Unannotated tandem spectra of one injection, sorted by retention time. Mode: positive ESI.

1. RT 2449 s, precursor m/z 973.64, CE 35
> 50 %: [520.28]
5–20 %: [502.43]

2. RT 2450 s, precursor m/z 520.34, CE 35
> 50 %: [184.12]
20–50 %: [502.38]
5–20 %: [503.47]
≤ 5 %: [185.19]

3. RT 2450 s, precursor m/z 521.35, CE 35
> 50 %: [184.08; 502.40]
5–20 %: [185.10; 503.34]

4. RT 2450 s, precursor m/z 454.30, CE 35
> 50 %: [313.35; 436.17]
5–20 %: [314.33; 393.17; 437.24]

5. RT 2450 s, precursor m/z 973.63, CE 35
> 50 %: [520.30]
5–20 %: [502.31]
≤ 5 %: [454.17]

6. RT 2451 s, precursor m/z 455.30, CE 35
> 50 %: [313.31; 436.20]
20–50 %: [437.21]
5–20 %: [314.30]
≤ 5 %: [393.19]

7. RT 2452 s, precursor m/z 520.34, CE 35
> 50 %: [184.10; 502.41]
5–20 %: [503.35]
≤ 5 %: [185.19]

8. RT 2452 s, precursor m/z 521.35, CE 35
> 50 %: [184.09]
20–50 %: [502.40]
5–20 %: [185.17; 503.46]
≤ 5 %: [504.51]

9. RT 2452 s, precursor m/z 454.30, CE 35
> 50 %: [313.40; 436.18]
5–20 %: [314.47; 393.25; 437.25]
≤ 5 %: [282.45]

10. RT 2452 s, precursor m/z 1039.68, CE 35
> 50 %: [520.27]
20–50 %: [502.44; 811.20]
5–20 %: [503.42; 521.37; 703.23; 810.48; 812.10]
≤ 5 %: [534.19]

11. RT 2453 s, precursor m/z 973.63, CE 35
> 50 %: [520.25]
5–20 %: [502.50]

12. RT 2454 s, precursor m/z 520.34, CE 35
> 50 %: [184.14]
20–50 %: [502.45]
5–20 %: [503.50]
≤ 5 %: [185.11]

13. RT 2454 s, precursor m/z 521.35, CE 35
> 50 %: [184.11]
20–50 %: [502.41]
5–20 %: [503.39]
≤ 5 %: [185.22]

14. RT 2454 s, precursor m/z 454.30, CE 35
> 50 %: [313.33; 436.19]
5–20 %: [314.44; 437.17]
≤ 5 %: [393.07]

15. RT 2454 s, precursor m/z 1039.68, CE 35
> 50 %: [520.28]
20–50 %: [502.44; 521.36; 810.83]
5–20 %: [503.48; 534.16; 703.31; 811.77]
≤ 5 %: [644.36; 704.49]

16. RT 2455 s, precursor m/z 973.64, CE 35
> 50 %: [520.30]
5–20 %: [502.52]

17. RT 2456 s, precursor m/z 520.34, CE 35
> 50 %: [184.12]
20–50 %: [502.39]
5–20 %: [503.45]
≤ 5 %: [185.07]

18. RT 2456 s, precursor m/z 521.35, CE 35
> 50 %: [184.07]
20–50 %: [502.39]
5–20 %: [185.18; 503.39]

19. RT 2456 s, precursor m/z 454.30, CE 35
> 50 %: [313.30; 436.12]
5–20 %: [314.43; 393.30; 437.18]

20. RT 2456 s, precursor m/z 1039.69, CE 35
> 50 %: [520.33]
20–50 %: [502.38]
5–20 %: [503.47; 521.39; 703.30; 810.79; 811.60]
≤ 5 %: [443.33; 534.38]

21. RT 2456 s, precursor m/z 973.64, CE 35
> 50 %: [520.27]
5–20 %: [502.47]

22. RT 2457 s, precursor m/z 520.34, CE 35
> 50 %: [184.13]
20–50 %: [502.40]
5–20 %: [503.47]
≤ 5 %: [185.20]

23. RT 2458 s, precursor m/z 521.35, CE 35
> 50 %: [184.07; 502.37]
5–20 %: [503.37]
≤ 5 %: [185.06; 504.57]

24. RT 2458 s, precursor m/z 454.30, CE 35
> 50 %: [313.36; 436.14]
5–20 %: [314.50; 393.28; 437.27]
≤ 5 %: [282.44]

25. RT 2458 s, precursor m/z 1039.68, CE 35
> 50 %: [520.34]
20–50 %: [502.38; 521.30; 810.84]
5–20 %: [503.45; 534.46; 703.20; 811.54]
≤ 5 %: [812.48; 980.57]

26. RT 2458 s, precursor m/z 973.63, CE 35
> 50 %: [520.32]
5–20 %: [502.47]

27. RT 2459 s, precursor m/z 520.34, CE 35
> 50 %: [184.12; 502.40]
5–20 %: [185.12; 503.42]

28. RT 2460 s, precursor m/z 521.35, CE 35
> 50 %: [184.10; 502.40]
5–20 %: [185.12; 503.38]
≤ 5 %: [504.40]

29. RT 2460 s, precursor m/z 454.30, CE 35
> 50 %: [313.34; 436.23]
5–20 %: [314.46; 437.26]
≤ 5 %: [393.13]

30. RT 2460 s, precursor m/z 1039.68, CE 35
> 50 %: [502.36; 520.31]
20–50 %: [810.76]
5–20 %: [503.49; 521.40; 534.46; 703.27; 811.49; 812.11]
≤ 5 %: [535.41]

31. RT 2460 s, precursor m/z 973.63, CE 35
> 50 %: [520.31]
5–20 %: [502.49]

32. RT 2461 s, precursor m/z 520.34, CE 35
> 50 %: [184.14]
20–50 %: [502.44]
5–20 %: [503.43]
≤ 5 %: [185.28]

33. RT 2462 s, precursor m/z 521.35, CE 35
> 50 %: [184.11; 502.42]
5–20 %: [185.17; 503.46]

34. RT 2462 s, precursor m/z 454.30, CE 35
> 50 %: [313.32; 436.19]
5–20 %: [314.35; 393.22; 437.17]

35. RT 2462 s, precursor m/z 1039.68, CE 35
> 50 %: [502.40; 520.31]
5–20 %: [503.46; 521.36; 534.40; 703.25; 810.78; 811.50; 812.18]
≤ 5 %: [704.16]

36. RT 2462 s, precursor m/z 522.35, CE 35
> 50 %: [184.08; 502.42]
5–20 %: [185.19; 503.44]
≤ 5 %: [504.38]

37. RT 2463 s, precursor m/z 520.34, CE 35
> 50 %: [184.09]
20–50 %: [502.39]
5–20 %: [503.45]
≤ 5 %: [185.11]

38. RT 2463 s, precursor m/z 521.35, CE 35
> 50 %: [184.07]
20–50 %: [502.37]
5–20 %: [185.12; 503.41]

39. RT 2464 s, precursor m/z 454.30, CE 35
> 50 %: [313.37; 436.21]
5–20 %: [314.45; 393.16; 437.29]
≤ 5 %: [282.33]

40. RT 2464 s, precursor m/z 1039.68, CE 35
> 50 %: [502.37; 520.29]
20–50 %: [811.10]
5–20 %: [503.50; 521.46; 534.50; 703.41; 812.07]
≤ 5 %: [308.38; 702.79]

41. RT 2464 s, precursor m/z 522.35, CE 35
> 50 %: [184.10]
20–50 %: [502.43; 503.40]
5–20 %: [185.18]
≤ 5 %: [504.47]

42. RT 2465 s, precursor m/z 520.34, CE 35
> 50 %: [184.09]
20–50 %: [502.41]
5–20 %: [503.44]
≤ 5 %: [185.15]

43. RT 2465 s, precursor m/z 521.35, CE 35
> 50 %: [184.06]
20–50 %: [502.36]
5–20 %: [503.40]
≤ 5 %: [185.11]

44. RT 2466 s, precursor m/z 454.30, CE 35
> 50 %: [313.39; 436.21]
5–20 %: [314.38; 393.23; 437.18]
≤ 5 %: [282.48]

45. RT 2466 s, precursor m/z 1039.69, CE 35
> 50 %: [520.34]
20–50 %: [502.34; 521.35; 811.31]
5–20 %: [503.48; 703.35]
≤ 5 %: [654.32; 704.35; 812.04; 953.55]

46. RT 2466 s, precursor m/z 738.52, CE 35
> 50 %: [597.48]
20–50 %: [598.48]
≤ 5 %: [595.59]

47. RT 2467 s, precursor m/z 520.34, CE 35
> 50 %: [184.07; 502.40]
5–20 %: [185.17; 503.51]

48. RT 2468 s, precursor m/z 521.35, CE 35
> 50 %: [184.10]
20–50 %: [502.42]
5–20 %: [185.10; 503.38]
≤ 5 %: [504.38]

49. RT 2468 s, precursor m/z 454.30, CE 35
> 50 %: [313.32; 436.13]
5–20 %: [314.39; 437.26]
≤ 5 %: [282.32; 393.16]

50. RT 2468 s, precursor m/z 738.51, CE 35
> 50 %: [597.43]
20–50 %: [598.48]
5–20 %: [595.49]

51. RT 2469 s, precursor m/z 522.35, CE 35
> 50 %: [184.08; 502.36]
5–20 %: [185.10; 503.40]
≤ 5 %: [504.35]

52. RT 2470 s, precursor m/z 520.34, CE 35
> 50 %: [184.10]
20–50 %: [502.38]
5–20 %: [503.51]
≤ 5 %: [185.20]

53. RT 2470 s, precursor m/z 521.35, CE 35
> 50 %: [184.09]
20–50 %: [502.37]
5–20 %: [503.41]
≤ 5 %: [185.17; 504.32]

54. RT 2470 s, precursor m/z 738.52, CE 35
> 50 %: [597.45]
20–50 %: [598.57]
5–20 %: [595.44]

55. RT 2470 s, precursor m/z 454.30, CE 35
> 50 %: [313.39; 436.16]
5–20 %: [314.45; 393.11; 437.16]

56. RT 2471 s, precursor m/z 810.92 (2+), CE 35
> 50 %: [680.14; 736.65]
20–50 %: [737.60; 1164.58]
5–20 %: [666.14; 681.12; 722.61; 788.09; 1065.61; 1165.56]

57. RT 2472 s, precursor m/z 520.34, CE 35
> 50 %: [184.10]
20–50 %: [502.40]
5–20 %: [185.20; 503.49]

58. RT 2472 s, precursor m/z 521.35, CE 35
> 50 %: [184.10; 502.39]
5–20 %: [185.11; 503.41]
≤ 5 %: [504.53]

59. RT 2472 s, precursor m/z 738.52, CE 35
> 50 %: [597.44]
20–50 %: [598.47]
≤ 5 %: [595.51]

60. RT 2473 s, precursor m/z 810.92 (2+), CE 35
> 50 %: [680.06; 736.64]
20–50 %: [1164.61]
5–20 %: [666.67; 681.03; 722.70; 737.62; 788.19; 793.36; 1165.55]

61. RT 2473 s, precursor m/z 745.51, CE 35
> 50 %: [573.54]
20–50 %: [572.46; 694.14; 727.35]
5–20 %: [317.48; 335.50; 602.55; 608.30; 657.42; 709.34]

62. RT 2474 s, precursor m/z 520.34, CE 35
> 50 %: [184.11]
20–50 %: [502.46]
5–20 %: [503.42]
≤ 5 %: [185.19]

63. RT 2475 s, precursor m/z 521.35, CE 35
> 50 %: [184.10]
20–50 %: [502.44]
5–20 %: [185.11; 503.42]

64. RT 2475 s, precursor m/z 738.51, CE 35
> 50 %: [597.50]
20–50 %: [598.44]
≤ 5 %: [595.51; 721.37]

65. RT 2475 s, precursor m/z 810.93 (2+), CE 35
> 50 %: [736.43; 737.14]
20–50 %: [679.88; 680.52; 1164.66]
5–20 %: [665.80; 666.61; 722.51; 788.57; 1165.65]

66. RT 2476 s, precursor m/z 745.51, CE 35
> 50 %: [573.56]
20–50 %: [572.51; 727.21]
5–20 %: [317.35; 574.42; 602.47; 603.55; 685.23; 694.07; 728.37]

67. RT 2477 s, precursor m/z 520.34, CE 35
> 50 %: [184.08]
20–50 %: [502.36]
5–20 %: [185.11; 503.46]

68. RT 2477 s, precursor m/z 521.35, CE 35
> 50 %: [184.07]
20–50 %: [502.41]
5–20 %: [185.21; 503.43]

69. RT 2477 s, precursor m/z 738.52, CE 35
> 50 %: [597.49]
20–50 %: [598.48]
5–20 %: [595.59]

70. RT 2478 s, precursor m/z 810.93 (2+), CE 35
> 50 %: [680.14; 736.60]
5–20 %: [666.68; 681.11; 722.64; 737.56; 788.16; 793.48; 1164.57; 1165.54]

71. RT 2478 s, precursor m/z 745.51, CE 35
> 50 %: [573.43]
5–20 %: [317.35; 335.48; 572.63; 574.44; 601.63; 602.59; 688.53; 694.36; 727.14]

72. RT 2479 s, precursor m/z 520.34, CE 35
> 50 %: [184.09]
20–50 %: [502.46]
5–20 %: [503.54]
≤ 5 %: [185.05]

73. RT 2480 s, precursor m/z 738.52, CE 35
> 50 %: [597.46]
20–50 %: [598.45]
5–20 %: [595.57]

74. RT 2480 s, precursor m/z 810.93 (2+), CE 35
> 50 %: [680.10; 736.68]
5–20 %: [666.11; 681.06; 722.68; 737.65; 788.24; 793.64; 1164.57; 1165.57]

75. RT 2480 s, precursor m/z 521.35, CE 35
> 50 %: [184.12]
20–50 %: [502.39]
5–20 %: [185.16; 503.40]

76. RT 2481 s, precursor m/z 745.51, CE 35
> 50 %: [573.48]
5–20 %: [335.42; 353.12; 572.37; 602.69; 615.90; 693.65; 694.32; 726.61; 727.46]

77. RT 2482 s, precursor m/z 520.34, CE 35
> 50 %: [184.10]
20–50 %: [502.39]
5–20 %: [503.46]
≤ 5 %: [185.17]

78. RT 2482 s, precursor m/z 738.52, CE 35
> 50 %: [597.51]
20–50 %: [598.47]
5–20 %: [595.56]

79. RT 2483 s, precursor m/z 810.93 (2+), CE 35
> 50 %: [680.02; 736.63]
5–20 %: [666.14; 681.06; 722.69; 737.58; 788.23; 1164.60; 1165.56; 1222.63]

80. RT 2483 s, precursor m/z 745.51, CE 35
> 50 %: [573.49]
5–20 %: [317.20; 335.33; 571.35; 572.73; 602.35; 603.56; 607.60; 631.52; 726.92]

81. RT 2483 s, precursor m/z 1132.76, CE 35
> 50 %: [1101.45]
5–20 %: [1043.45]
≤ 5 %: [665.34; 1102.52]

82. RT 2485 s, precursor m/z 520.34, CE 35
> 50 %: [184.11]
20–50 %: [502.35]
5–20 %: [503.44]
≤ 5 %: [185.22]

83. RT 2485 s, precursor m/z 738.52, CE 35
> 50 %: [597.44]
20–50 %: [598.48]
5–20 %: [595.55]

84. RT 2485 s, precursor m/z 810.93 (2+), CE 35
> 50 %: [680.06; 736.60]
20–50 %: [722.67]
5–20 %: [666.11; 681.12; 737.56; 788.04; 793.34; 1164.50; 1165.58]

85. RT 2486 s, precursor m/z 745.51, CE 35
> 50 %: [573.51]
20–50 %: [317.30; 335.47]
5–20 %: [313.25; 571.55; 572.48; 574.48; 602.22; 694.18; 727.29]

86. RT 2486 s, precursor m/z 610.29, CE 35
> 50 %: [397.30; 448.25]
20–50 %: [398.33; 449.25; 577.34]
5–20 %: [195.16; 365.34; 368.32; 436.26; 578.46]

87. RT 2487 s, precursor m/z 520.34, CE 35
> 50 %: [184.11; 502.39]
5–20 %: [503.38]
≤ 5 %: [185.17]

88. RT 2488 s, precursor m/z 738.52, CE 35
> 50 %: [597.47]
20–50 %: [598.56]
5–20 %: [595.50]

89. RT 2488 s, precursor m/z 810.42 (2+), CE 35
> 50 %: [680.11; 736.66]
20–50 %: [737.57]
5–20 %: [666.06; 681.16; 722.56; 788.18; 793.14; 1164.60; 1165.61]

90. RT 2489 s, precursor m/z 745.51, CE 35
> 50 %: [573.50]
20–50 %: [572.77]
5–20 %: [317.20; 335.29; 585.37; 601.69; 603.50; 608.07; 694.17; 727.44]

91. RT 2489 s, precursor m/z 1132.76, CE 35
> 50 %: [1101.47]
≤ 5 %: [1043.46; 1102.54]

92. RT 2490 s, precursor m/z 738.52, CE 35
> 50 %: [597.45]
20–50 %: [598.45]
5–20 %: [595.48]

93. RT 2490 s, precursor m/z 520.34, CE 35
> 50 %: [184.10; 502.42]
5–20 %: [503.37]
≤ 5 %: [185.16]

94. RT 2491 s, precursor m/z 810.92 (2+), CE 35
> 50 %: [680.08; 736.34; 737.00]
20–50 %: [681.06; 722.64; 737.63; 788.15; 1164.55; 1165.56; 1221.61]

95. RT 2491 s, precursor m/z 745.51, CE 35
> 50 %: [573.63]
20–50 %: [572.84; 602.38; 693.99]
5–20 %: [313.32; 317.28; 600.05; 656.92; 680.17; 726.23]

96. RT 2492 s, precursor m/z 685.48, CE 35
> 50 %: [573.37]
5–20 %: [317.52; 574.45]
≤ 5 %: [571.50]

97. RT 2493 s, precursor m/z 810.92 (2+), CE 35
> 50 %: [680.09; 736.40; 737.10]
20–50 %: [666.16; 681.08; 722.64; 793.64; 1164.56; 1165.61]
5–20 %: [787.86]

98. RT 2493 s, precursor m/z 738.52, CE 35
> 50 %: [597.47]
20–50 %: [598.48]
5–20 %: [595.50]
≤ 5 %: [721.42]

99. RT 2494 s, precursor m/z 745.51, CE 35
> 50 %: [573.61]
20–50 %: [602.44]
5–20 %: [317.10; 571.88; 572.76; 607.58; 656.34; 684.84; 726.18; 727.34]

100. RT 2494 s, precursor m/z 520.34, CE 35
> 50 %: [184.19; 502.39]
5–20 %: [503.36]
≤ 5 %: [185.19]

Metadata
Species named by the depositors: Solanum melongena
MS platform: LTQ-FT (Thermo Fisher Scientific)
This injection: cultivar: Senryounigou; tissue: fruit; organism: Solanum melongena
Project: Comparison of metabolites among eggplant fruit tissues
